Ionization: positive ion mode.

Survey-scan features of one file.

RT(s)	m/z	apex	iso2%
456	178.133	2.8e1	-
456	737.371	2.4e1	-
456	608.290	2.3e1	-
456	253.071	2.2e1	-
457	366.148	9.6e1	-
457	612.298	7.2e1	-
457	376.307	6.3e1	-
457	389.163	4.9e1	-
457	481.316	5.1e1	-
458	165.126	5.6e1	-
459	186.962	3.2e1	-
459	113.965	5.2e1	-
460	427.190	5.4e1	-
461	599.322	7.8e1	-
461	601.317	4.9e1	-
461	761.300	4.4e1	-
461	536.150	3.0e1	-
462	133.101	9.6e1	-
462	480.234	9.6e1	-
462	135.116	9.0e1	-
462	452.223	8.5e1	-
462	105.069	6.8e1	-
462	121.100	6.8e1	-
462	167.144	3.1e1	-
462	123.081	2.9e1	-
462	1462.684	2.9e1	-
462	107.084	2.9e1	-
462	185.153	2.3e1	-
462	749.299	9.4e1	-
462	750.299	8.6e1	40
462	467.266	3.7e1	-
462	524.261	2.8e1	-
462	478.238	2.6e1	-
462	115.075	2.5e1	-
462	239.064	2.2e1	-
463	552.327	5.1e1	-
463	268.079	3.5e1	-
463	277.089	2.7e1	-
465	566.301	2.5e1	-
467	186.957	3.6e1	-
470	351.211	6.5e1	-
471	853.190	2.1e1	-
472	552.329	5.4e1	-
474	186.958	4.1e1	-
475	524.259	2.8e1	-
476	505.275	4.6e1	-
476	275.199	3.5e1	-
476	257.224	8.1e1	-
476	602.353	4.9e1	-
476	487.272	3.9e1	-
476	684.261	2.6e1	-
477	283.240	9.1e1	-
477	513.284	7.9e1	-
477	1192.626	2.8e1	-
478	300.239	2.7e1	-
478	273.220	2.3e1	-
478	547.286	9.1e1	-
478	485.288	7.4e1	-
478	565.299	6.2e1	-
478	529.277	5.4e1	-
478	637.232	3.5e1	-
478	583.306	2.4e1	-
479	605.286	6.9e1	-
479	636.219	6.6e1	-
479	529.282	4.8e1	-
479	511.263	4.6e1	-
482	552.328	2.6e1	-
482	115.964	2.2e1	-
485	141.960	4.1e1	-
487	186.956	4.2e1	-
487	186.960	3.4e1	-
489	149.024	4.2e1	-
489	111.984	2.3e1	-
492	130.967	6.4e1	-
495	141.960	4.8e1	-
497	235.172	2.5e1	-
497	275.199	2.2e1	-
497	112.016	3.7e1	-
499	128.952	5.6e1	-
499	186.958	4.4e1	-
501	128.951	5.2e1	-
501	113.964	7.0e1	-
502	186.957	4.1e1	-
503	110.018	2.5e1	-
504	503.238	5.1e1	-
504	295.231	2.1e1	-
504	331.228	2.3e1	-
505	353.232	5.1e1	-
505	366.150	2.5e1	-
508	497.309	3.6e1	-
508	139.988	2.1e1	-
511	265.107	9.1e1	-
517	432.243	2.3e1	-
518	115.964	2.1e1	-
520	265.105	7.6e1	-
521	141.960	4.2e1	-
521	186.961	3.7e1	-
524	536.331	6.5e1	-
525	518.322	3.7e1	-
525	186.956	3.1e1	-
